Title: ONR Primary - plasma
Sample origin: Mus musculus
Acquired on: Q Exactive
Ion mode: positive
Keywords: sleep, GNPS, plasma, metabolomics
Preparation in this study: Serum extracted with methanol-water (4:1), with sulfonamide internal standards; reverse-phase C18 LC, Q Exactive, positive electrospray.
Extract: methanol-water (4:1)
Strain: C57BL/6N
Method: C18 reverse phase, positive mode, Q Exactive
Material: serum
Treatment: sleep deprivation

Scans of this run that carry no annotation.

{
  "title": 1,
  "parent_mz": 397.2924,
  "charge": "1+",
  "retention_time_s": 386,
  "mz": [84.9597,315.1855,333.1936,356.2086,379.3140,380.3164,397.2901],
  "ab": [13,11,9,6,94,11,100]
}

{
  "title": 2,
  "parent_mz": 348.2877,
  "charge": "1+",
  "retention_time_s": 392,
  "mz": [67.0546,67.0600,69.0703,81.0700,95.0490,95.0853,109.1011,119.0854,121.1011,158.1885,291.2284,307.2225,331.2621,348.2881],
  "ab": [5,3,5,7,4,5,5,4,5,3,4,5,7,100]
}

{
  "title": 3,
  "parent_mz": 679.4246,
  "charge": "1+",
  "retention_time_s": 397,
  "mz": [89.0597,341.1787,342.1826,359.1895,360.1923,373.2035,377.1999,382.2054,383.2088,400.2158],
  "ab": [6,100,6,66,5,4,8,27,3,10]
}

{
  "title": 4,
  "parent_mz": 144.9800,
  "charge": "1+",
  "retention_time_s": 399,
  "mz": [62.9294,103.9556,121.9661,144.9821],
  "ab": [23,24,100,16]
}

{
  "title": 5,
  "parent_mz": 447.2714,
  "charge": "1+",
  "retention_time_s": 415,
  "mz": [54.0681,86.0421,101.1030,104.1070,272.8937,306.8517,369.2326,391.1809,395.1889,405.2090,407.2113,447.2677],
  "ab": [3,4,4,16,4,4,20,4,4,6,5,100]
}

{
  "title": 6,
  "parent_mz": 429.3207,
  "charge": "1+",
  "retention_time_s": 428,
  "mz": [69.0338,81.0336,81.0700,83.0493,83.0856,85.0285,95.0855,99.0440,109.1012,111.0442,121.1011,129.0545,371.1878,429.3172],
  "ab": [87,26,33,63,37,34,48,28,30,38,29,100,29,57]
}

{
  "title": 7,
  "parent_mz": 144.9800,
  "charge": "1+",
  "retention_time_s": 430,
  "mz": [62.9294,103.9555,121.9661,144.9821],
  "ab": [22,26,100,15]
}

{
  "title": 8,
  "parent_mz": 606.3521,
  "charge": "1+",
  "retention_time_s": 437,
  "mz": [77.0056,89.0598,95.0159,117.0731,118.0319,121.0316,145.0679,147.0472,161.0993,165.0579,189.0941,191.0734,235.0995,239.0948],
  "ab": [19,10,35,5,9,6,23,100,4,8,10,25,4,8]
}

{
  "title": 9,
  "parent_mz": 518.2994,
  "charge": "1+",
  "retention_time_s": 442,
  "mz": [77.0056,89.0597,95.0159,114.0732,117.0731,118.0320,121.0318,145.0680,147.0473,161.0992,189.0940,191.0732,233.1204,321.1730],
  "ab": [27,11,53,4,11,13,4,100,56,5,24,12,15,17]
}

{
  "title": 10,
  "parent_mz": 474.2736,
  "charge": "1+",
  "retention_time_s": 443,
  "mz": [77.0055,89.0596,95.0159,118.0317,145.0680,147.0471,189.0940,277.1457,360.3637],
  "ab": [16,6,29,6,23,40,100,29,3]
}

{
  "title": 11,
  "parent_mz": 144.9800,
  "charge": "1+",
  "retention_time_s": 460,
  "mz": [62.9294,103.9556,121.9661,131.9617,144.9821],
  "ab": [25,27,100,3,15]
}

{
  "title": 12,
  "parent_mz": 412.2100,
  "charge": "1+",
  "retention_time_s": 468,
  "mz": [333.1860,335.2005,351.1965,353.2121,354.2110,370.1793,371.1784,372.1756,376.2279,394.2367,412.2051],
  "ab": [6,7,9,41,8,6,100,80,7,3,31]
}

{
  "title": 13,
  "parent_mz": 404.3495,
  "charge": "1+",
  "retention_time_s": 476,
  "mz": [57.0705,67.0545,81.0699,83.0858,93.0700,95.0855,97.1011,109.1011,121.1012,339.2183,390.2200,404.3502],
  "ab": [1,1,2,1,1,1,1,1,1,1,1,100]
}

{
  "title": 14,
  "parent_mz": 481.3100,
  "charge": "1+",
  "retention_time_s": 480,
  "mz": [56.9700,57.0704,61.0812,80.9479,126.0214,421.2927,422.2970,439.1058,474.4671,481.3123],
  "ab": [2,2,3,3,3,35,4,3,3,100]
}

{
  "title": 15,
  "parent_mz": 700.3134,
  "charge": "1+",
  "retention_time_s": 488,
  "mz": [659.2871,660.2906,700.3151],
  "ab": [100,16,12]
}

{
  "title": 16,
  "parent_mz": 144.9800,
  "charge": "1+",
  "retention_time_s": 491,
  "mz": [62.9294,103.9556,121.9661,131.9616,144.9821],
  "ab": [24,28,100,3,16]
}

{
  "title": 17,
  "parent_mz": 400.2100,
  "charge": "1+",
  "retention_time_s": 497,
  "mz": [57.0703,69.0701,83.0859,103.9556,121.9662,144.9822,162.9692,191.0133,194.9591,205.0289,219.0435,233.0597,247.0758,259.1483],
  "ab": [11,4,4,11,100,85,18,3,4,11,9,5,4,10]
}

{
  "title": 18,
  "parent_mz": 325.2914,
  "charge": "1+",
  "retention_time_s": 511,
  "mz": [57.0704,75.0264,93.0367,107.0523,116.0527,233.9004,261.8932,284.2945,284.9089,325.2921],
  "ab": [5,59,100,8,45,4,6,39,4,28]
}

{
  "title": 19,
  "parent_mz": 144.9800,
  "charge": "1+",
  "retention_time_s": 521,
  "mz": [62.9295,103.9556,121.9662,131.9617,144.9822],
  "ab": [23,27,100,3,16]
}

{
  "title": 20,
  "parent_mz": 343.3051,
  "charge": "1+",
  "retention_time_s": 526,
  "mz": [75.0264,93.0367,107.0524,116.0527,283.2632],
  "ab": [55,100,5,47,11]
}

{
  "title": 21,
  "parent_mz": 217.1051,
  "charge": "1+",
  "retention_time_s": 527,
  "mz": [80.9479,133.9294,134.9282,134.9537,135.9264,151.9399,152.9379,152.9644,153.9370,171.9473,174.9559,175.9800,176.9530,217.1049],
  "ab": [3,12,2,4,27,15,4,6,32,2,11,4,18,100]
}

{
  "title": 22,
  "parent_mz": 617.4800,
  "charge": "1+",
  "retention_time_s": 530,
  "mz": [59.0496,80.9480,89.0599,95.0856,133.0863,337.2350,338.2390,339.2509,340.2553,617.4764],
  "ab": [3,2,8,2,3,27,3,68,5,100]
}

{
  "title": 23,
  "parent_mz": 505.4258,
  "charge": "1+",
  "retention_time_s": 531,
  "mz": [57.0703,67.0546,69.0702,80.9480,81.0702,83.0858,93.0699,95.0856,97.1010,109.1009,121.1010,469.4039,487.4095,505.4220],
  "ab": [17,31,18,14,54,31,33,64,14,17,14,15,17,100]
}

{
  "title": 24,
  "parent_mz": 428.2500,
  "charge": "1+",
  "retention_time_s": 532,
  "mz": [62.9295,103.9556,121.9662,135.9825,144.9822,162.9691,176.9971,180.9922,194.9591,205.0291,219.0438,233.0594,247.0751,287.1788],
  "ab": [4,13,100,4,98,15,4,4,4,12,9,7,5,9]
}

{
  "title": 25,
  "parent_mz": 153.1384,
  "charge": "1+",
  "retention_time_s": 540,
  "mz": [88.0043,89.0021,90.0007,97.0096,98.0073,100.0144,101.0111,111.0202,111.9684,112.0179,112.9667,113.0166,117.9595,153.1387],
  "ab": [17,39,4,6,13,7,7,20,6,56,6,6,7,100]
}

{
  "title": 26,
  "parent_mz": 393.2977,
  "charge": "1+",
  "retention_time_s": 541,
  "mz": [57.0703,69.0700,80.9479,83.0855,95.0856,97.1010,109.1014,121.1006,151.0752,192.9399,281.1724,357.7325,393.2974],
  "ab": [1,2,1,1,1,1,1,1,1,1,3,1,100]
}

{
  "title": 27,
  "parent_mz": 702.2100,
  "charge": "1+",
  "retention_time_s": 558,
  "mz": [59.0496,73.0471,91.0574,114.0734,149.0449,167.0556,223.0638,225.0431,285.0092,299.0611,355.0699,359.0284,371.1012,429.0888],
  "ab": [16,54,81,34,16,29,47,37,69,70,100,62,22,19]
}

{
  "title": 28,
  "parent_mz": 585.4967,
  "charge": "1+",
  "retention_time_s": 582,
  "mz": [115.9638,124.1126,159.1342,217.1232,247.1779,266.1723,414.1698,585.4967],
  "ab": [4,2,2,2,29,29,2,100]
}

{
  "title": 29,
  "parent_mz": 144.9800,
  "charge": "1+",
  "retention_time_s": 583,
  "mz": [62.9294,103.9556,121.9661,144.9821],
  "ab": [23,24,100,18]
}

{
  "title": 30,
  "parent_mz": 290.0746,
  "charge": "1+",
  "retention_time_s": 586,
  "mz": [125.9979,149.0139,150.9944,163.0184,165.0092,166.9704,196.0775,244.9051,265.0433,267.0591,290.0742],
  "ab": [10,6,7,14,8,6,6,7,24,100,57]
}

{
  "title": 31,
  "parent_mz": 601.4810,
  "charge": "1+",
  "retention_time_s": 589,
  "mz": [59.0496,64.0701,213.0059,214.9854,229.0016,234.2182,243.8391,319.2243,423.6839,601.4786],
  "ab": [7,5,7,7,32,6,6,54,7,100]
}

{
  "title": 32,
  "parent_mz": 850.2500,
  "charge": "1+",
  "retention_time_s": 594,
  "mz": [73.0471,91.0575,114.0735,149.0445,167.0559,223.0635,225.0423,285.0098,299.0611,355.0703,356.0713,359.0284,371.1018,429.0886],
  "ab": [63,79,26,12,26,17,23,53,72,100,11,43,23,15]
}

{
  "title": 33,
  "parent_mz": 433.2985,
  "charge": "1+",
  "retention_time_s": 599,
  "mz": [197.0118,213.0065,214.9859,218.7499,229.0016,230.9814,247.0123,252.0181,265.1842,267.0896,274.1371,281.1040,433.2973],
  "ab": [8,35,38,6,100,7,12,12,7,9,6,12,46]
}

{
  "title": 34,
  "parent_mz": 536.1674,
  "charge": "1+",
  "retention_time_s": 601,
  "mz": [91.0572,115.9640,149.0451,167.0556,281.0514,285.8151,299.0618,318.7910,336.8039,344.9760,381.7997,415.0392,471.7946,489.8063],
  "ab": [12,10,9,34,22,6,100,7,7,8,6,10,9,8]
}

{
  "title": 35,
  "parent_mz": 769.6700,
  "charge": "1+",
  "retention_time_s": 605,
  "mz": [194.9952,197.0117,198.9907,213.0065,214.9859,229.0018,230.9819,232.9969,238.0023,247.0119,252.0180,449.2950,553.8821,769.6761],
  "ab": [4,20,6,28,49,100,4,16,6,25,14,3,3,15]
}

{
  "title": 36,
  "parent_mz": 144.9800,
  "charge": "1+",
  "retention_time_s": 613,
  "mz": [62.9295,103.9556,121.9662,144.9821],
  "ab": [21,22,100,18]
}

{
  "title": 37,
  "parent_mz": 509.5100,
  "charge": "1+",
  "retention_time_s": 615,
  "mz": [95.1032,169.8952,212.2335,226.2169,234.0438,253.2644,254.2476,255.2517,271.2746,281.2949,282.2792,299.3051,310.3092,376.2851],
  "ab": [4,3,3,14,4,17,98,4,26,27,100,26,15,4]
}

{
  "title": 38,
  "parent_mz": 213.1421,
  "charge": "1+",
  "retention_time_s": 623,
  "mz": [88.0758,90.9030,121.9567,129.0479,130.9328,131.0273,131.9298,145.0427,148.9423,149.9405,172.9561,190.0038,195.1320,213.1417],
  "ab": [55,9,13,10,6,6,73,21,7,100,51,8,9,64]
}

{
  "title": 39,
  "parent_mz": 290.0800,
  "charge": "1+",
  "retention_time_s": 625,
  "mz": [125.9975,149.0133,150.9926,151.1236,163.0177,166.9698,199.1177,202.8925,244.9041,265.0414,266.9359,267.0583,267.9196,288.0576],
  "ab": [6,7,7,6,7,9,5,5,21,28,7,100,16,6]
}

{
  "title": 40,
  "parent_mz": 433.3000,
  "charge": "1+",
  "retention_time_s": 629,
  "mz": [87.1064,179.1416,197.0124,198.9898,213.0063,214.9859,229.0015,232.9962,247.0128,252.0173,267.0900,281.1070,364.9375,433.2973],
  "ab": [6,6,9,10,22,48,100,9,10,12,7,7,6,38]
}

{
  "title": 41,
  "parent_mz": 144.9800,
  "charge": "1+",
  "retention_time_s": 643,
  "mz": [62.9295,103.9556,121.9661,131.9617,144.9822],
  "ab": [24,26,100,3,16]
}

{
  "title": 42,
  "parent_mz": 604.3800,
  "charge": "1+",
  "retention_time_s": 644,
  "mz": [87.0442,121.0646,163.0753,177.1275,207.1014,219.1376,263.1641],
  "ab": [41,17,10,100,50,7,57]
}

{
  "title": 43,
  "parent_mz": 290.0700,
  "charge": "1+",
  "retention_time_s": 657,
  "mz": [121.9662,125.9974,139.9227,149.0138,151.1228,163.0179,166.9698,202.8933,243.9206,244.9040,265.0426,266.9354,267.0588,267.9198],
  "ab": [18,14,6,6,6,14,15,17,20,69,25,12,100,35]
}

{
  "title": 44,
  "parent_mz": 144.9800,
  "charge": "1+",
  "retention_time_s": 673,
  "mz": [62.9295,103.9556,121.9662,144.9822],
  "ab": [24,26,100,17]
}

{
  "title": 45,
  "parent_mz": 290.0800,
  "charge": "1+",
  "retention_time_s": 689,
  "mz": [121.9662,125.9973,144.9824,150.9928,163.0181,202.8936,222.0015,225.9094,243.9202,244.9042,265.0431,266.9361,267.0585,267.9198],
  "ab": [20,11,11,12,12,29,10,13,23,100,25,24,93,60]
}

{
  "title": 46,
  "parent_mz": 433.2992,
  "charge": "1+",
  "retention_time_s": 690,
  "mz": [197.0117,198.9916,205.1480,213.0067,214.9856,220.0287,229.0018,232.9963,247.0120,267.0891,281.1045,297.0978,392.9727,433.2950],
  "ab": [11,8,7,13,38,7,100,9,13,13,11,7,7,48]
}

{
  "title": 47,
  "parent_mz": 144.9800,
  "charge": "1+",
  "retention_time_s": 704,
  "mz": [62.9295,103.9556,121.9661,131.9617,144.9822],
  "ab": [26,28,100,3,16]
}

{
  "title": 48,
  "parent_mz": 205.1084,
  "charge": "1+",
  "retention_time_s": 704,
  "mz": [72.9374,113.9638,124.0870,127.9794,131.9743,154.9903,163.0982,164.0819,164.0934,164.1179,187.0981,205.1091],
  "ab": [8,100,6,4,30,38,7,5,3,5,4,16]
}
